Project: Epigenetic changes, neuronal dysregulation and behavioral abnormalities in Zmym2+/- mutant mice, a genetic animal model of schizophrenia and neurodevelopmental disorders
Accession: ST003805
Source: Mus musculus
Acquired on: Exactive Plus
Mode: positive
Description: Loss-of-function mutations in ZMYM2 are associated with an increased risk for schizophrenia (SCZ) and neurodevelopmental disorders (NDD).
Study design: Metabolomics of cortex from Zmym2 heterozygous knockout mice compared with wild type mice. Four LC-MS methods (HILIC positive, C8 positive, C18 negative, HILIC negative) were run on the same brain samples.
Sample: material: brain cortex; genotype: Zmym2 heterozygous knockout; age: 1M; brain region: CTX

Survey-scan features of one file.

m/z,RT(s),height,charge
371.101,271,4.9e5,1
420.154,271,3.8e5,1
298.081,271,2.3e5,-
281.051,271,2.0e5,-
285.242,272,3.5e5,1
411.094,272,2.5e5,1
299.079,272,1.6e5,-
329.172,272,8.6e4,-
406.138,272,8.5e4,1
592.265,272,8.5e4,1
224.063,272,8.2e4,-
328.321,272,7.0e5,1
570.283,272,6.5e5,1
307.190,272,2.4e5,1
399.311,272,7.5e4,-
342.300,272,2.3e5,1
272.258,273,6.3e5,1
261.242,273,1.6e5,1
305.268,273,1.6e5,1
322.295,274,1.2e5,-
366.321,274,1.2e5,-
410.347,274,1.1e5,1
283.225,274,1.1e5,-
498.400,274,1.0e5,1
252.045,274,2.9e5,-
454.374,274,1.3e5,1
363.251,274,9.3e4,-
542.427,274,8.3e4,1
236.084,274,7.9e4,-
360.311,274,3.3e5,1
448.342,274,3.0e5,1
341.269,274,1.0e5,-
404.337,275,7.2e5,1
448.363,275,6.3e5,1
494.324,275,4.0e5,1
294.240,275,3.5e5,1
492.389,275,2.9e5,1
536.416,275,1.2e5,1
484.270,275,9.6e4,-
254.248,275,9.2e4,-
470.254,275,5.4e5,1
475.209,275,3.6e5,1
313.329,275,2.4e5,-
355.284,275,2.1e5,-
253.252,275,1.2e5,1
466.374,275,1.1e5,-
299.258,276,5.9e5,1
491.183,276,7.6e4,-
321.240,276,5.8e5,1
281.247,276,3.3e5,-
360.362,276,2.9e5,1
502.346,276,1.5e5,2
263.237,276,1.1e5,-
394.329,276,1.0e5,-
422.347,276,9.8e4,-
377.266,276,8.1e4,-
480.335,276,2.8e5,2
524.361,276,1.1e5,2
228.232,277,6.2e5,1
340.284,277,5.3e5,1
942.635,277,1.0e5,1
350.184,277,8.6e4,-
436.308,277,5.3e5,2
898.609,277,2.0e5,1
456.140,277,1.5e5,1
392.784,277,1.3e5,-
282.251,277,8.3e4,-
227.128,277,7.5e5,1
375.250,277,5.8e5,1
854.583,277,5.0e5,1
371.162,277,3.7e5,1
474.309,277,8.8e4,-
353.268,278,6.9e5,1
428.337,278,6.1e5,-
349.181,278,3.7e5,-
411.322,278,3.6e5,1
271.227,278,8.1e4,-
291.231,278,7.2e4,-
419.276,278,5.3e5,1
330.300,278,4.6e5,1
472.363,278,4.2e5,-
352.282,278,2.3e5,1
507.329,278,2.1e5,-
529.373,278,1.3e5,-
455.348,278,1.2e5,-
354.336,278,1.1e5,-
551.355,278,8.9e4,-
439.342,278,7.9e4,-
463.303,278,3.2e5,1
485.347,278,3.2e5,-
271.154,278,3.2e5,1
429.340,278,1.4e5,-
440.268,278,7.8e4,-
365.193,279,6.7e5,1
377.235,279,3.5e5,1
473.366,279,1.5e5,-
578.276,279,8.4e4,-
908.431,279,8.1e4,-
374.253,279,2.6e5,-
399.217,279,1.3e5,-
